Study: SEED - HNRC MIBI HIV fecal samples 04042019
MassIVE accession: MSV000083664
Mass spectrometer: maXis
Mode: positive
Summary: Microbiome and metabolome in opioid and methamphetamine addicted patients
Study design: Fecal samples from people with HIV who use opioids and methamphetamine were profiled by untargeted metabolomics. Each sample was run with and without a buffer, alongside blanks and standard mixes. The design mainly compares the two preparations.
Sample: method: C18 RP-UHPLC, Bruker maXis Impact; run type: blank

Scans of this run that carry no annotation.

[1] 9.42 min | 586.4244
m/z | Abund
89.0574 | 43
121.0649 | 61
133.0853 | 70
227.2006 | 1000
228.2045 | 205
233.1926 | 87
277.2196 | 59

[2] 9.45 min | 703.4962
m/z | Abund
89.0608 | 78
121.0707 | 26
133.0855 | 188
165.0923 | 69
169.1611 | 24
177.1104 | 69
196.8660 | 29
207.0255 | 26
211.1335 | 25
225.0447 | 27
233.1896 | 154
254.2090 | 37
256.8251 | 24
257.2170 | 24
259.2025 | 26
277.2137 | 212
297.0770 | 28
300.0618 | 26
321.2395 | 32
327.1962 | 25
336.0596 | 24
355.0701 | 54
359.0301 | 45
403.2285 | 29
449.2867 | 42
499.3459 | 27
587.5537 | 25
703.4968 | 1000

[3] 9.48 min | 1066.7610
m/z | Abund
227.2010 | 1000
228.2041 | 141
233.1893 | 85
277.2172 | 107
1066.7618 | 349

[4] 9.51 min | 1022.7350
m/z | Abund
227.2007 | 1000
228.2043 | 151
233.1904 | 70
277.2166 | 125
1022.7344 | 360

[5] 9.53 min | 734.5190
m/z | Abund
147.0792 | 181
165.0914 | 179
233.1870 | 192
249.8662 | 339
251.8656 | 322
253.8636 | 155
254.8255 | 261
255.8577 | 166
256.8215 | 358
277.2138 | 211
278.2223 | 144
302.8691 | 273
304.8678 | 337
306.8664 | 286
307.8264 | 219
309.8252 | 292
335.2237 | 147
354.9159 | 275
355.8794 | 378
356.9095 | 234
357.8728 | 1000
359.8688 | 941
360.8293 | 624
361.8646 | 510
362.8263 | 753
364.8242 | 248
415.8295 | 314
734.5188 | 378

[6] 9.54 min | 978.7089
m/z | Abund
227.2007 | 1000
228.2042 | 156
233.1900 | 62
277.2166 | 113
978.7083 | 397

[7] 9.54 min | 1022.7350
m/z | Abund
227.2011 | 1000
228.2045 | 131
233.1904 | 72
277.2180 | 108
1022.7345 | 429

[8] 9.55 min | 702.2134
m/z | Abund
149.0446 | 67
167.0555 | 59
223.0639 | 380
224.0630 | 64
225.0441 | 122
267.0002 | 88
281.0513 | 164
285.0099 | 209
286.0111 | 52
297.0833 | 86
299.0625 | 413
300.0608 | 108
301.0605 | 51
341.0193 | 145
342.0182 | 47
355.0702 | 1000
356.0711 | 341
357.0684 | 194
359.0291 | 356
360.0312 | 103
361.0257 | 73
371.1013 | 260
372.1018 | 96
373.0909 | 59
429.0884 | 260
430.0894 | 109
431.0880 | 59
445.1192 | 49

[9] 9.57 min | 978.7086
m/z | Abund
227.2009 | 1000
228.2045 | 166
233.1908 | 73
277.2167 | 103
978.7084 | 340

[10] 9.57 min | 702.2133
m/z | Abund
73.0473 | 53
149.0449 | 86
167.0562 | 62
213.1857 | 83
223.0641 | 491
224.0638 | 99
225.0448 | 121
267.0000 | 133
281.0517 | 201
285.0102 | 267
286.0085 | 60
287.0073 | 55
297.0815 | 97
299.0618 | 384
300.0622 | 82
341.0179 | 149
355.0701 | 1000
356.0718 | 360
357.0683 | 237
359.0294 | 378
360.0310 | 138
361.0278 | 81
371.1017 | 273
372.1011 | 98
373.0900 | 71
429.0894 | 239
430.0887 | 88
445.1208 | 60

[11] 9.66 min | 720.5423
m/z | Abund
121.0641 | 332
147.0801 | 166
165.0920 | 558
182.0003 | 200
183.9989 | 144
186.9538 | 261
188.9526 | 182
209.1186 | 260
233.1907 | 407
239.9572 | 137
241.9562 | 169
277.2180 | 742
278.2177 | 200
288.0048 | 146
290.0028 | 434
291.9989 | 273
292.9614 | 330
294.9581 | 345
296.9516 | 142
321.2419 | 208
343.0058 | 527
345.0030 | 409
345.9663 | 393
346.9960 | 252
347.9601 | 859
349.9585 | 625
350.9208 | 202
720.5398 | 1000

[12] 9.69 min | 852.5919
m/z | Abund
227.2008 | 1000
228.2047 | 744
229.2070 | 263
230.2097 | 46
233.1882 | 53
234.1945 | 52
277.2168 | 42
278.2195 | 51
848.6351 | 228
849.6376 | 196
850.6400 | 41
852.5897 | 632

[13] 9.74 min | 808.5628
m/z | Abund
227.2013 | 794
228.2039 | 639
229.2072 | 186
230.2091 | 44
233.1892 | 35
234.1911 | 42
277.2179 | 46
804.6080 | 106
805.6149 | 198
806.6191 | 69
808.5629 | 1000

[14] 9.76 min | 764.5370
m/z | Abund
227.2007 | 435
228.2047 | 449
229.2070 | 169
230.2094 | 39
233.1908 | 33
234.1959 | 26
277.2179 | 25
278.2195 | 35
760.5848 | 45
761.5864 | 158
762.5865 | 29
764.5366 | 1000

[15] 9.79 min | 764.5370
m/z | Abund
227.2010 | 433
228.2048 | 465
229.2068 | 195
230.2133 | 34
233.1908 | 28
234.1914 | 32
277.2176 | 24
278.2192 | 30
279.2235 | 39
284.8120 | 22
760.5829 | 23
761.5922 | 131
762.5864 | 31
764.5381 | 1000

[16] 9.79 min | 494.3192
m/z | Abund
147.1160 | 41
253.0431 | 562
254.0471 | 88
271.0546 | 48
309.1057 | 650
310.1090 | 118
365.1683 | 1000
366.1718 | 172
383.1813 | 66
421.2300 | 174
422.2325 | 66
494.3180 | 222

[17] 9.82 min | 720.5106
m/z | Abund
181.9984 | 13
227.2010 | 238
228.2048 | 260
229.2070 | 123
230.2105 | 30
233.1889 | 13
234.1940 | 15
241.9543 | 12
277.2153 | 17
278.2219 | 14
279.2265 | 14
288.0060 | 13
290.0046 | 32
292.0002 | 18
292.9604 | 25
294.9583 | 31
296.9564 | 15
297.9156 | 16
343.0064 | 27
345.0027 | 51
345.9646 | 46
347.0017 | 24
347.9613 | 66
349.9556 | 34
350.9187 | 19
352.9169 | 12
717.5632 | 62
720.5109 | 1000

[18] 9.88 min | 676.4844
m/z | Abund
227.2004 | 76
228.2044 | 99
229.2075 | 44
230.2098 | 14
673.5362 | 20
676.4846 | 1000

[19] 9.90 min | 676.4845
m/z | Abund
180.8766 | 20
193.9070 | 13
227.2020 | 80
228.2057 | 99
229.2066 | 37
233.1940 | 13
298.7892 | 17
551.3327 | 15
552.3281 | 13
607.3921 | 13
673.5273 | 14
676.4837 | 1000

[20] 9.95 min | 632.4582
m/z | Abund
196.8673 | 14
223.0659 | 20
227.2010 | 40
228.2041 | 40
229.2094 | 23
355.0724 | 16
357.0668 | 18
632.4576 | 1000

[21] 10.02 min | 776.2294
m/z | Abund
149.0450 | 61
167.0547 | 74
223.0625 | 306
224.0633 | 65
225.0446 | 90
266.9981 | 63
281.0504 | 168
282.0507 | 47
285.0093 | 189
286.0089 | 47
297.0818 | 94
299.0611 | 391
300.0620 | 92
341.0171 | 151
342.0164 | 46
355.0685 | 1000
356.0700 | 331
357.0670 | 200
359.0272 | 313
360.0278 | 97
361.0259 | 57
371.1002 | 291
372.1009 | 121
373.0948 | 76
429.0870 | 239
430.0869 | 84
431.0873 | 55
445.1173 | 76

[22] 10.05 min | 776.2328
m/z | Abund
149.0457 | 106
167.0554 | 67
223.0633 | 318
224.0646 | 61
225.0453 | 94
266.9996 | 65
281.0519 | 173
285.0100 | 256
286.0099 | 71
297.0837 | 100
299.0621 | 433
300.0629 | 162
341.0172 | 156
355.0699 | 1000
356.0703 | 341
357.0675 | 233
358.0688 | 58
359.0285 | 361
360.0302 | 156
361.0294 | 75
371.1013 | 314
372.1015 | 138
373.0938 | 98
415.0359 | 59
429.0864 | 198
430.0907 | 69
431.0848 | 78
445.1190 | 78

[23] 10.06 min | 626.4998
m/z | Abund
103.0393 | 95
165.0918 | 41
197.1173 | 66
223.0663 | 61
227.2015 | 235
228.2042 | 45
233.1905 | 48
277.2158 | 66
285.0088 | 52
299.0624 | 71
355.0713 | 146
478.9863 | 48
540.0107 | 46
541.0119 | 130
623.0311 | 1000
624.0331 | 219

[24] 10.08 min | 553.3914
m/z | Abund
133.0856 | 47
198.8635 | 47
223.0629 | 156
225.0422 | 77
281.0507 | 87
285.0099 | 120
299.0618 | 103
300.0619 | 74
313.1810 | 1000
314.1827 | 154
315.1764 | 53
355.0703 | 125
356.0645 | 69
357.0615 | 58
550.6295 | 396
551.6314 | 271
553.3900 | 573

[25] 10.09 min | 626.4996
m/z | Abund
103.0387 | 42
223.0673 | 70
227.2004 | 207
228.2034 | 60
299.0620 | 78
355.0695 | 131
356.0726 | 45
476.9977 | 42
541.0085 | 115
559.0201 | 45
623.0313 | 1000
624.0380 | 200

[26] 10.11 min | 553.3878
m/z | Abund
223.0651 | 78
225.0443 | 80
263.1948 | 78
281.0531 | 54
285.0077 | 84
299.0580 | 107
313.1794 | 1000
314.1844 | 171
315.1817 | 51
355.0705 | 92
356.0722 | 65
550.6254 | 207
551.6273 | 185
553.3857 | 529

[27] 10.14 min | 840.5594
m/z | Abund
87.0421 | 69
89.0591 | 303
117.0881 | 83
121.0630 | 177
131.0686 | 82
133.0841 | 902
134.0876 | 140
149.0958 | 84
165.0893 | 119
177.1117 | 449
209.1132 | 140
221.1365 | 85
233.1888 | 384
234.1917 | 104
259.2020 | 75
277.2137 | 605
278.2158 | 242
303.2265 | 112
309.1873 | 119
321.2407 | 181
411.7385 | 71
414.7004 | 84
442.9282 | 95
462.7502 | 206
464.7445 | 111
823.5303 | 312
824.5419 | 124
840.5544 | 1000

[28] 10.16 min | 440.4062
m/z | Abund
90.0541 | 317
91.0548 | 57
119.0490 | 48
119.0830 | 54
121.0636 | 670
133.0841 | 223
147.0801 | 248
151.1546 | 57
165.0914 | 267
175.9184 | 225
183.9980 | 85
209.1142 | 205
227.1246 | 89
233.1877 | 436
258.2412 | 1000
259.2396 | 146
271.1510 | 82
277.2153 | 140
315.1754 | 369
316.1848 | 57
427.3034 | 97
438.1855 | 88

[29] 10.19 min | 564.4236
m/z | Abund
102.9832 | 139
120.9943 | 1000
193.0149 | 401
211.0251 | 49
282.2772 | 164
283.2791 | 45
289.1828 | 56
299.3032 | 52
309.3257 | 52
310.3068 | 197
311.3110 | 51

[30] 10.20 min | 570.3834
m/z | Abund
120.9944 | 45
122.9961 | 40
133.0862 | 41
211.1427 | 32
223.0633 | 29
227.8425 | 28
237.0763 | 78
251.0907 | 32
282.2747 | 33
284.2816 | 27
299.0592 | 69
311.3017 | 34
325.1541 | 29
329.1728 | 29
351.1443 | 37
401.1902 | 63
402.1980 | 53
568.5440 | 30
570.3812 | 1000

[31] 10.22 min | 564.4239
m/z | Abund
85.1010 | 55
102.9848 | 260
120.9938 | 997
121.0637 | 44
121.9991 | 128
193.0140 | 408
211.0209 | 54
281.2896 | 120
282.2762 | 1000
283.2800 | 184
289.1793 | 48
299.3025 | 190
300.3040 | 41
309.3236 | 198
310.3077 | 666
311.3062 | 194
327.3329 | 253
328.3372 | 66

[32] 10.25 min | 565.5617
m/z | Abund
120.9934 | 45
123.1139 | 41
237.0717 | 47
281.2895 | 112
282.2765 | 1000
283.2793 | 198
285.0032 | 76
299.3055 | 275
300.3078 | 46
309.3242 | 221
310.3076 | 608
311.3115 | 99
327.3357 | 219
328.3387 | 85
355.0609 | 50
565.5568 | 44

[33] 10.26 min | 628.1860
m/z | Abund
223.0590 | 129
224.0632 | 51
225.0432 | 63
266.9975 | 42
281.0460 | 59
285.0043 | 71
299.0613 | 119
355.0661 | 241
356.0657 | 60
371.0944 | 62
625.0267 | 49
625.3869 | 1000
626.3926 | 378

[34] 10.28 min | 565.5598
m/z | Abund
209.0759 | 52
223.0642 | 55
281.2941 | 116
282.2754 | 738
283.2797 | 109
299.0580 | 60
299.3016 | 250
300.3058 | 45
309.3201 | 106
310.3057 | 1000
311.3079 | 172
327.3335 | 275
328.3359 | 56
355.0670 | 60

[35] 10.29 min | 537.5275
m/z | Abund
89.0613 | 110
133.0845 | 122
165.0835 | 41
177.1108 | 57
225.0387 | 45
233.1857 | 67
235.1934 | 44
281.2924 | 94
282.2758 | 1000
283.2812 | 222
299.3027 | 181
300.3068 | 60
517.3614 | 92

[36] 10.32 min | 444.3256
m/z | Abund
80.9473 | 48
89.0591 | 359
93.0681 | 63
121.0631 | 737
122.0663 | 116
133.0852 | 446
135.0780 | 71
147.0777 | 153
149.0929 | 115
163.1085 | 49
165.0885 | 739
166.0912 | 155
175.9153 | 85
177.1100 | 159
177.9141 | 64
180.8703 | 80
209.1156 | 249
227.1243 | 114
233.1879 | 764
234.1907 | 136
277.2116 | 492
278.2164 | 145
284.8120 | 51
315.1759 | 1000
316.1793 | 115
321.2431 | 52
427.2998 | 68
428.3000 | 48

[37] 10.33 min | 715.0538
m/z | Abund
177.0420 | 283
179.0381 | 507
181.0365 | 146
181.9963 | 211
183.9931 | 195
235.0000 | 117
236.9949 | 72
283.0481 | 136
285.0436 | 520
287.0406 | 396
288.0009 | 408
289.0367 | 131
289.9980 | 550
291.9957 | 271
336.0487 | 164
338.0468 | 660
340.0423 | 813
341.0043 | 529
342.0386 | 347
343.0007 | 1000
344.9984 | 406
345.9593 | 127
393.0457 | 79
395.0419 | 91
396.0049 | 115
398.0009 | 75
446.0522 | 67
713.4360 | 321

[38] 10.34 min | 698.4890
m/z | Abund
119.0839 | 1000
120.0879 | 42
129.0520 | 67
133.0615 | 55
135.0786 | 66
255.2280 | 127
355.0648 | 186
359.0285 | 53
413.3231 | 43
681.4619 | 82
682.4669 | 59

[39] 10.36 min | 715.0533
m/z | Abund
177.0412 | 347
179.0383 | 529
181.0345 | 225
181.9970 | 222
183.9949 | 214
234.9987 | 117
236.9949 | 147
283.0470 | 170
285.0427 | 604
287.0396 | 508
288.0011 | 492
289.0385 | 141
289.9981 | 563
291.9953 | 323
336.0471 | 182
338.0454 | 854
340.0431 | 935
341.0048 | 657
342.0393 | 465
342.9999 | 1000
344.0336 | 77
344.9961 | 465
345.9579 | 115
346.9920 | 84
391.0500 | 88
393.0444 | 98
395.9987 | 90
713.4333 | 449

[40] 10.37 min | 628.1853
m/z | Abund
149.0422 | 44
223.0585 | 111
224.0621 | 52
281.0435 | 52
285.0047 | 73
299.0603 | 114
355.0636 | 292
356.0653 | 68
357.0666 | 54
359.0217 | 73
360.0320 | 45
371.0974 | 67
430.0840 | 55
625.0328 | 42
625.3829 | 1000
626.3832 | 423

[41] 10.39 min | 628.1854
m/z | Abund
223.0603 | 221
227.1997 | 50
281.0524 | 45
285.0079 | 109
299.0599 | 200
300.0569 | 40
355.0639 | 257
356.0644 | 109
357.0621 | 52
359.0180 | 79
360.0272 | 48
371.0935 | 95
437.1897 | 41
625.0231 | 43
625.3820 | 1000
626.3847 | 448

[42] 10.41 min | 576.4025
m/z | Abund
87.0432 | 60
89.0591 | 390
121.0635 | 310
133.0840 | 799
134.0891 | 50
135.0780 | 54
147.0783 | 275
149.0936 | 96
159.1153 | 44
163.1091 | 42
165.0889 | 541
166.0928 | 45
177.1099 | 360
191.1051 | 86
209.1150 | 143
221.1335 | 75
233.1868 | 940
234.1888 | 141
253.1383 | 48
277.2121 | 1000
278.2161 | 220
321.2398 | 131
359.2051 | 41
447.2518 | 229
448.2571 | 49
559.3740 | 293
560.3777 | 117
576.4004 | 135

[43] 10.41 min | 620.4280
m/z | Abund
89.0585 | 311
121.0637 | 199
133.0840 | 604
147.0775 | 141
165.0885 | 286
177.1104 | 270
191.1053 | 69
209.1135 | 82
221.1364 | 84
233.1856 | 575
234.1891 | 100
277.2128 | 832
278.2148 | 144
321.2379 | 130
331.9507 | 79
393.9656 | 175
413.9693 | 107
415.9673 | 103
455.9809 | 153
475.9858 | 156
477.9814 | 344
491.2784 | 103
539.9975 | 1000
541.0026 | 101
558.0092 | 301
603.4031 | 284
604.4048 | 122
620.4268 | 235

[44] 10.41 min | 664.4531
m/z | Abund
89.0588 | 373
121.0630 | 179
131.0678 | 79
133.0840 | 797
134.0868 | 97
147.0796 | 186
149.0943 | 70
165.0892 | 317
175.0943 | 48
177.1099 | 396
191.1042 | 65
193.1188 | 50
209.1143 | 126
221.1348 | 135
233.1865 | 708
234.1900 | 86
235.1286 | 51
259.2026 | 74
265.1618 | 54
275.2343 | 60
277.2125 | 1000
278.2160 | 184
321.2377 | 122
495.2607 | 60
535.3022 | 92
647.4296 | 362
648.4268 | 110
664.4538 | 402

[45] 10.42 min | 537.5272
m/z | Abund
80.9464 | 42
89.0584 | 42
133.0827 | 41
165.0883 | 109
166.0948 | 40
233.1853 | 77
234.1927 | 51
278.2162 | 74
281.2919 | 166
282.2748 | 1000
283.2815 | 186
284.2875 | 49
299.3005 | 234
300.3086 | 42
408.7782 | 50
453.7771 | 44

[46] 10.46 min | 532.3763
m/z | Abund
89.0586 | 380
90.0626 | 41
119.0841 | 43
121.0628 | 462
122.0671 | 51
133.0842 | 615
134.0899 | 54
147.0791 | 216
149.0933 | 80
163.1101 | 58
165.0881 | 460
177.1098 | 213
191.1025 | 50
209.1130 | 224
221.1371 | 46
233.1872 | 1000
234.1908 | 135
259.2018 | 74
277.2126 | 703
278.2174 | 233
315.1789 | 54
321.2391 | 106
403.2265 | 342
404.2289 | 83
515.3484 | 247
516.3524 | 97
532.3763 | 73

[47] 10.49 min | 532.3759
m/z | Abund
89.0584 | 416
121.0628 | 562
122.0679 | 75
133.0836 | 741
134.0879 | 53
135.0777 | 41
147.0778 | 262
149.0938 | 94
163.1105 | 47
165.0891 | 623
166.0921 | 62
177.1090 | 275
191.1029 | 55
209.1141 | 208
221.1352 | 53
233.1861 | 1000
234.1895 | 250
259.2005 | 66
277.2120 | 958
278.2161 | 254
315.1766 | 78
321.2362 | 82
359.1998 | 42
403.2271 | 399
404.2295 | 86
515.3504 | 283
516.3525 | 101
532.3702 | 72

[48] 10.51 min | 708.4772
m/z | Abund
89.0582 | 340
121.0633 | 85
131.0687 | 77
133.0836 | 808
147.0778 | 138
165.0876 | 259
175.0944 | 95
177.0404 | 608
177.1089 | 398
179.0378 | 453
209.1139 | 112
221.1359 | 89
233.1860 | 505
234.1897 | 117
259.2028 | 86
277.2118 | 968
278.2147 | 186
283.0457 | 674
285.0430 | 681
287.0396 | 159
321.2369 | 127
336.0474 | 676
338.0448 | 1000
340.0422 | 296
391.0466 | 90
691.4512 | 219
692.4548 | 116
708.4786 | 490

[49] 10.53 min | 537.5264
m/z | Abund
121.0623 | 46
133.0841 | 69
233.1854 | 93
234.1917 | 54
281.2903 | 138
282.2737 | 1000
283.2790 | 202
299.3004 | 200
300.3015 | 48
363.7847 | 45
453.7717 | 42
537.5327 | 53

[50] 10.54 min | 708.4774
m/z | Abund
87.0431 | 76
89.0586 | 332
121.0627 | 122
133.0838 | 736
147.0775 | 149
165.0884 | 246
177.0412 | 601
177.1093 | 354
179.0378 | 351
209.1142 | 86
233.1862 | 629
234.1902 | 94
259.2025 | 112
277.2114 | 866
278.2149 | 163
283.0457 | 525
285.0423 | 505
287.0414 | 143
303.2271 | 80
321.2375 | 153
336.0473 | 742
338.0443 | 1000
340.0419 | 434
389.0511 | 104
391.0445 | 98
691.4530 | 348
692.4506 | 92
708.4767 | 514

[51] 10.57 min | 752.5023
m/z | Abund
89.0582 | 340
121.0617 | 84
131.0683 | 130
133.0837 | 838
147.0784 | 248
149.0927 | 124
165.0881 | 241
175.0922 | 74
177.1087 | 463
209.1130 | 78
219.0605 | 188
221.0573 | 162
221.1346 | 128
233.1851 | 690
234.1870 | 73
259.2029 | 134
265.1596 | 75
274.0616 | 76
277.2115 | 1000
278.2141 | 201
309.1863 | 74
321.2360 | 132
327.0639 | 64
378.0663 | 66
380.0660 | 147
735.4750 | 375
736.4766 | 150
752.5010 | 744
